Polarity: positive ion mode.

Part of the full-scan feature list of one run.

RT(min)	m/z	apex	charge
5.34	154.992	1.2e1	-
5.36	156.969	9.4e0	-
5.37	158.004	2.4e1	-
5.39	102.017	1.4e1	-
5.39	112.959	1.2e1	-
5.39	111.523	8.3e0	-
5.40	463.142	1.2e1	-
5.41	186.963	3.2e1	-
5.41	520.237	2.4e1	-
5.41	114.970	9.6e0	-
5.42	143.041	8.1e0	-
5.45	115.968	1.6e1	-
5.45	130.010	1.5e1	-
5.45	139.023	9.1e0	-
5.46	659.206	2.7e1	-
5.47	112.966	1.1e1	-
5.48	156.976	1.6e1	-
5.48	392.259	1.1e1	-
5.49	139.996	1.1e1	-
5.50	744.210	3.4e1	-
5.50	145.934	1.5e1	-
5.51	110.022	2.0e1	-
5.51	111.986	1.7e1	-
5.51	130.013	1.2e1	-
5.52	746.214	2.8e1	-
5.52	754.255	2.8e1	-
5.52	771.223	1.5e1	-
5.52	169.984	1.2e1	-
5.55	159.970	1.2e1	-
5.56	114.969	1.2e1	-
5.56	112.959	1.2e1	-
5.57	801.237	3.8e1	-
5.58	271.197	1.2e1	-
5.58	154.994	1.1e1	-
5.59	169.982	1.7e1	-
5.59	613.312	9.1e0	-
5.61	111.525	8.1e0	-
5.61	158.006	2.5e1	-
5.61	111.985	1.7e1	-
5.61	141.007	9.1e0	-
5.62	159.965	1.2e1	-
5.62	143.964	1.0e1	-
5.63	468.253	9.1e0	-
5.65	139.989	1.2e1	-
5.65	149.956	8.1e0	-
5.67	130.015	1.3e1	-
5.67	186.961	4.7e1	-
5.67	156.975	1.2e1	-
5.68	110.018	2.0e1	-
5.68	803.245	1.5e1	-
5.69	130.010	1.3e1	-
5.70	141.959	2.9e1	-
5.70	158.005	2.8e1	-
5.70	169.984	1.3e1	-
5.71	741.211	1.8e1	-
5.72	111.986	2.1e1	-
5.72	579.149	2.0e1	-
5.72	171.998	1.8e1	-
5.73	241.885	9.1e0	-
5.74	111.521	1.0e1	-
5.75	771.210	3.2e1	-
5.76	493.127	1.1e1	-
5.76	102.010	1.0e1	-
5.77	110.021	1.6e1	-
5.77	258.889	1.0e1	-
5.79	115.965	1.9e1	-
5.83	156.969	1.0e1	-
5.84	559.168	1.1e1	-
5.84	182.979	1.0e1	-
5.84	112.964	1.0e1	-
5.86	169.986	1.4e1	-
5.89	154.994	1.8e1	-
5.89	114.969	1.2e1	-
5.89	117.935	9.8e0	-
5.90	139.041	2.6e1	-
5.90	236.946	1.3e1	-
5.92	117.938	1.1e1	-
5.92	121.029	1.0e1	-
5.93	689.217	1.3e1	-
5.98	112.964	1.3e1	-
5.99	156.972	1.8e1	-
6.00	211.139	3.7e1	-
6.01	169.983	2.0e1	-
6.01	184.985	8.1e0	-
6.02	111.985	2.5e1	-
6.02	100.510	1.5e1	-
6.02	114.971	1.3e1	-
6.04	186.959	4.4e1	-
6.05	699.199	5.0e1	-
6.05	110.020	1.9e1	-
6.07	659.207	3.9e1	-
6.07	775.207	1.8e1	-
6.07	145.939	1.1e1	-
6.07	111.523	9.1e0	-
6.08	171.999	1.2e1	-
6.11	154.994	1.8e1	-
6.11	139.990	1.0e1	-
6.12	115.969	1.9e1	-
6.14	169.979	1.2e1	-
6.16	112.960	1.6e1	-
6.17	158.007	2.8e1	-
6.17	130.011	1.2e1	-
6.18	112.965	1.3e1	-
6.20	100.510	1.6e1	-
6.21	111.527	1.0e1	-
6.22	184.991	1.0e1	-
6.22	182.985	1.1e1	-
6.27	111.987	2.2e1	-
6.27	316.165	1.7e1	-
6.27	117.966	8.1e0	-
6.29	130.015	1.3e1	-
6.30	102.015	1.3e1	-
6.32	169.982	1.3e1	-
6.32	112.961	1.2e1	-
6.33	481.325	2.9e1	-
6.33	257.228	1.4e1	-
6.33	100.513	1.3e1	-
6.33	179.151	9.1e0	-
6.33	139.993	1.0e1	-
6.35	184.995	1.3e1	-
6.37	158.004	2.7e1	-
6.38	208.954	1.0e1	-
6.38	258.895	9.1e0	-
6.38	115.967	1.7e1	-
6.39	143.965	1.3e1	-
6.40	873.189	5.0e1	-
6.40	874.176	2.7e1	-
6.40	100.510	1.7e1	-
6.40	177.060	1.4e1	-
6.40	112.965	9.1e0	-
6.40	149.956	9.1e0	-
6.41	801.224	4.5e1	1
6.41	547.289	3.0e1	-
6.41	743.239	9.1e0	-
6.43	156.967	1.1e1	-
6.45	139.994	1.2e1	-
6.47	115.970	1.9e1	-
6.48	111.521	8.1e0	-
6.49	158.006	3.1e1	-
6.49	166.093	1.0e1	-
6.52	145.932	1.1e1	-
6.53	171.997	1.4e1	-
6.55	100.508	1.3e1	-
6.56	130.013	1.6e1	-
6.58	117.938	9.4e0	-
6.59	115.966	1.7e1	-
6.59	143.967	1.0e1	-
6.60	114.969	1.0e1	-
6.60	126.964	1.0e1	-
6.62	139.990	1.7e1	-
6.62	236.940	1.2e1	-
6.63	567.305	1.6e1	-
6.63	315.239	1.4e1	-
6.64	567.324	2.1e1	-
6.64	171.997	1.2e1	-
6.65	169.983	2.1e1	-
6.65	156.973	1.5e1	-
6.66	139.996	1.3e1	-
6.66	102.015	1.1e1	-
6.68	110.020	2.5e1	-
6.70	112.018	3.1e1	-
6.70	111.986	2.8e1	-
6.70	139.990	1.2e1	-
6.71	130.012	1.8e1	-
6.71	111.524	1.0e1	-
6.73	114.974	1.5e1	-
6.74	158.008	2.8e1	-
6.74	115.968	2.3e1	-
6.74	112.961	1.7e1	-
6.74	117.935	8.6e0	-
6.75	102.013	1.0e1	-
6.75	241.896	1.0e1	-
6.76	172.002	1.5e1	-
6.76	199.992	8.1e0	-
6.77	156.971	1.8e1	-
6.78	154.993	2.1e1	-
6.78	112.957	1.6e1	-
6.78	236.942	1.0e1	-
6.78	839.244	9.1e0	-
6.81	184.994	9.7e0	-
6.82	112.518	9.1e0	-
6.86	111.989	2.2e1	-
6.86	100.508	1.7e1	-
6.86	156.973	1.6e1	-
6.87	159.969	1.4e1	-
6.88	141.963	4.6e1	-
6.92	102.014	1.0e1	-
6.93	158.006	2.6e1	-
6.93	241.892	1.1e1	-
6.93	114.975	9.9e0	-
6.96	110.019	2.7e1	-
6.97	111.984	2.1e1	-
6.97	143.966	9.1e0	-
6.99	139.995	1.3e1	-
7.00	112.523	8.1e0	-
7.01	186.960	4.8e1	-
7.01	156.969	1.2e1	-
7.02	145.936	1.3e1	-
7.03	497.145	2.3e1	1
7.04	117.938	1.3e1	-
